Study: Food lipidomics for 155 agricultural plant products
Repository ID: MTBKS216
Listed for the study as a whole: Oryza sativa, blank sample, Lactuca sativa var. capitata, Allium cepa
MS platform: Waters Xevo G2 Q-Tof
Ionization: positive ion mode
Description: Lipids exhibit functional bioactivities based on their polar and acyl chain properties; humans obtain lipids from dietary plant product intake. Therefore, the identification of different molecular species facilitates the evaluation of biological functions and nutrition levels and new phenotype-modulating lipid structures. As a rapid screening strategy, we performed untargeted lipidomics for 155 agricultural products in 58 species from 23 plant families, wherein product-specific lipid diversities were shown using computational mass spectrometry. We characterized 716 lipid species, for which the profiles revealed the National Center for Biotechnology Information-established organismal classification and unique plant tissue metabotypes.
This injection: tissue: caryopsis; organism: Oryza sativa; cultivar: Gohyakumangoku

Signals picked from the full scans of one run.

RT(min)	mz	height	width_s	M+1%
5.87	151.100	6.8e2	3	-
5.87	119.090	6.3e2	2	-
5.87	854.686	1.2e3	6	-
5.87	666.590	5.9e2	2	-
5.87	311.293	5.9e2	2	-
5.88	669.555	8.3e2	1	-
5.88	293.183	7.4e2	6	-
5.88	792.662	6.8e2	5	-
5.88	285.137	6.2e2	2	-
5.88	129.104	1.5e3	10	-
5.88	715.657	1.1e3	5	-
5.89	193.144	1.0e3	3	-
5.89	201.114	8.2e2	8	-
5.89	271.155	7.2e2	2	-
5.89	255.124	6.8e2	2	-
5.89	714.691	6.5e2	2	-
5.89	103.117	6.0e2	2	-
5.89	103.113	1.1e3	4	-
5.89	930.779	1.0e3	5	-
5.89	139.117	8.9e2	2	-
5.89	996.797	8.7e2	4	-
5.89	269.250	8.2e2	7	-
5.89	449.335	6.1e2	2	-
5.89	274.165	5.9e2	12	-
5.90	714.657	1.2e3	3	-
5.90	371.316	1.0e3	9	-
5.90	704.622	8.2e2	4	-
5.90	978.721	7.2e2	2	-
5.90	223.133	6.5e2	3	-
5.90	828.654	1.7e3	4	-
5.90	195.127	8.1e2	1	-
5.90	213.113	7.1e2	4	-
5.91	995.778	1.7e3	4	60
5.91	197.120	9.3e2	2	-
5.91	684.640	6.5e2	5	-
5.91	806.655	6.2e2	2	-
5.91	825.609	1.1e3	1	-
5.91	193.146	9.1e2	2	-
5.91	211.133	1.4e3	8	-
5.91	255.158	8.6e2	3	-
5.91	171.106	8.4e2	2	-
5.91	829.644	7.6e2	1	-
5.92	444.404	8.1e2	6	-
5.92	171.137	1.0e3	2	-
5.92	119.084	7.6e2	2	-
5.92	714.650	7.6e2	3	-
5.93	167.036	1.2e3	3	-
5.93	209.119	8.6e2	10	-
5.93	413.267	8.2e2	16	-
5.93	182.191	6.1e2	4	-
5.93	931.777	5.9e2	6	-
5.94	183.101	1.1e3	6	-
5.94	826.610	8.4e2	2	-
5.94	806.685	1.3e3	3	-
5.94	195.136	8.2e2	4	-
5.94	197.116	6.4e2	2	-
5.95	229.144	1.1e3	2	-
5.95	246.171	9.5e2	4	-
5.95	761.586	8.5e2	2	-
5.95	873.731	8.3e2	2	-
5.95	167.109	8.1e2	17	-
5.95	255.156	7.2e2	2	-
5.95	153.091	1.0e3	2	-
5.95	211.098	6.2e2	3	-
5.96	1021.799	1.6e3	4	51
5.96	825.583	8.7e2	2	-
5.96	260.154	7.9e2	2	-
5.96	241.108	6.3e2	2	-
5.96	1005.769	6.1e2	2	-
5.96	193.145	8.1e2	3	-
5.96	229.147	8.0e2	2	-
5.96	444.407	7.7e2	2	-
5.96	187.100	7.6e2	6	-
5.97	628.560	9.5e2	2	-
5.97	185.117	8.8e2	2	-
5.97	926.731	8.8e2	1	-
5.97	151.097	1.0e3	12	-
5.97	1004.753	8.8e2	3	-
5.97	894.682	7.1e2	2	78
5.97	193.150	5.9e2	3	-
5.98	171.103	6.9e2	3	-
5.98	241.143	6.6e2	3	-
5.98	213.151	6.5e2	3	-
5.98	193.121	6.1e2	7	-
5.98	187.096	6.5e2	3	-
5.99	155.108	1.0e3	16	-
5.99	413.272	6.6e2	3	-
5.99	226.180	9.0e2	2	-
5.99	101.062	8.1e2	3	-
5.99	825.608	6.5e2	2	-
5.99	207.164	6.0e2	1	-
5.99	844.683	1.3e3	9	-
5.99	229.145	1.0e3	6	-
6.00	615.578	1.3e3	2	-
6.00	848.647	9.9e2	3	36
6.00	902.761	6.4e2	2	-
6.00	251.180	1.6e3	3	-
6.00	615.573	1.3e3	2	-
6.00	205.084	7.0e2	3	-
6.01	151.101	1.1e3	2	-
